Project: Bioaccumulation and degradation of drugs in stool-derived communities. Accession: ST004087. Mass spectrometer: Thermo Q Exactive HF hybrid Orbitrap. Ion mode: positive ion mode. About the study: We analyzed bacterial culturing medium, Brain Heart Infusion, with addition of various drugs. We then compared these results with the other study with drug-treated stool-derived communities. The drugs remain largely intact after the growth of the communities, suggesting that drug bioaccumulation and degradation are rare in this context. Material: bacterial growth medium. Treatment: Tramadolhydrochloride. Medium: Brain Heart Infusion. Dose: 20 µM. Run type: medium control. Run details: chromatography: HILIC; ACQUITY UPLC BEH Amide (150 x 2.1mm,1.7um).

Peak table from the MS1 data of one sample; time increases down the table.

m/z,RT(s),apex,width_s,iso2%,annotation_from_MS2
66.0481,48,5.8e6,2,-,
185.0970,48,5.4e6,3,-,
213.1388,48,7.8e6,6,17,C14H17N2+
79.0217,48,4.2e8,4,-,
264.1958,50,2.9e9,8,1,
66.0482,50,3.4e7,5,-,
165.1388,50,2.2e7,7,-,C10H17N2+
191.1544,50,9.3e6,5,-,C12H19N2+
293.1133,50,8.6e6,4,-,
141.9587,50,6.7e6,14,-,
66.2990,50,6.0e6,8,-,
199.1231,51,1.1e7,6,-,C13H15N2+
250.1160,51,7.1e6,3,-,
298.0970,52,9.9e7,6,4,5'-methylthioadenosine; C11H15N5O3S [M+H]+
151.1230,52,3.5e7,6,-,C9H15N2+
213.1233,52,6.1e6,14,-,C10H17N2O3+
228.1344,53,5.4e7,6,-,C10H18N3O3+
211.1078,53,1.2e7,6,-,C10H15N2O3+
264.1165,53,9.0e6,4,-,
66.0488,54,2.8e7,8,-,
264.2790,54,6.6e6,2,-,
66.0493,54,1.8e7,4,-,
264.2088,54,1.2e7,8,-,
264.1827,54,1.3e7,2,-,
264.2220,54,5.6e6,8,-,
243.1340,55,9.1e6,6,-,C11H19N2O4+
262.1188,55,6.5e6,6,-,C13H16N3O3+
185.1073,56,8.2e6,6,-,C12H13N2+
183.0916,57,7.0e6,4,-,
220.1180,57,6.6e7,4,1,pantothenic acid; C9H17NO5 [M+H]+
242.1000,57,7.6e6,4,-,
186.0761,57,5.7e6,6,-,C8H12NO4+
79.0217,58,9.8e7,1,-,
204.1231,58,5.4e6,4,-,C9H18NO4+
124.0871,58,6.7e6,17,-,C6H10N3+
79.0217,59,9.4e7,1,-,
242.1500,59,7.3e7,8,-,
225.1235,59,1.4e7,9,-,C11H17N2O3+
264.1321,59,1.3e7,8,-,
81.0175,59,5.7e6,6,-,
79.0217,60,9.9e7,6,-,
199.1078,60,3.8e7,6,-,C9H15N2O3+
411.2604,60,2.3e7,8,3,C20H35N4O5+
175.1078,60,1.2e7,5,-,
132.1021,61,2.3e7,11,-,C6H14NO2+
185.0922,61,1.2e7,7,-,C8H13N2O3+
86.0969,61,7.6e6,10,-,
330.2026,61,1.2e7,12,-,C15H28N3O5+
124.0395,62,3.4e7,6,-,C6H6NO2+
214.1187,63,1.3e7,6,-,C9H16N3O3+
427.2555,63,9.6e6,10,-,C20H35N4O6+
102.1281,63,1.1e7,25,-,C6H16N+
79.0217,64,7.6e7,2,-,
227.1028,64,3.6e7,4,-,
209.0922,64,8.1e6,10,-,C10H13N2O3+
140.0819,66,9.0e6,7,-,C6H10N3O+
150.0775,66,7.7e6,7,-,
195.1493,66,6.5e6,9,-,C11H19N2O+
88.1125,66,5.7e6,6,-,
229.1185,67,5.2e6,6,-,
212.1031,67,5.6e7,7,-,C9H14N3O3+
195.0766,67,2.1e7,7,-,C9H11N2O3+
124.0871,68,8.3e6,9,-,C6H10N3+
137.1074,68,3.2e7,4,-,C8H13N2+
170.0813,68,2.3e7,8,2,C8H12NO3+
226.1187,68,1.7e7,8,-,C10H16N3O3+
132.1021,68,1.4e7,4,-,
178.1340,68,1.2e7,6,-,C10H16N3+
171.0765,68,6.7e6,4,-,
79.0217,71,6.8e7,5,-,
184.1082,71,1.2e7,9,-,C8H14N3O2+
124.0871,71,9.2e6,3,-,C6H10N3+
181.0972,71,7.7e6,9,-,C9H13N2O2+
88.1125,71,6.7e6,3,-,
245.0956,71,6.2e7,8,4,C10H17N2O3S+
137.1074,71,4.4e7,4,-,C8H13N2+
132.1021,71,1.5e7,8,-,
149.1074,71,1.0e7,7,-,C9H13N2+
290.1534,71,6.9e6,7,4,C12H24N3O3S+
88.1125,72,7.3e6,1,-,
79.0217,73,6.1e7,5,-,
88.1125,73,5.9e6,4,-,
276.1345,75,4.2e7,9,-,C14H18N3O3+
228.1344,75,8.0e6,9,-,C10H18N3O3+
259.1079,75,5.3e6,9,-,
147.0765,76,9.6e6,5,-,
206.1025,76,1.7e7,8,2,C8H16NO5+
86.0605,76,1.0e7,5,-,C4H8NO+
79.0217,78,5.8e7,4,-,
183.1129,79,8.0e6,13,-,
196.1697,80,2.1e7,100,-,C12H22NO+
132.1021,80,1.3e7,2,-,C6H14NO2+
124.0871,80,1.0e7,3,-,
167.1180,80,6.6e6,9,-,C9H15N2O+
86.0969,80,5.3e6,27,-,C5H12N+
79.0217,81,5.2e7,7,-,
123.0919,81,3.4e7,8,-,C7H11N2+
118.0865,81,9.5e6,56,-,
227.1027,82,2.7e7,5,1,
427.2555,83,6.8e6,9,3,C20H35N4O6+
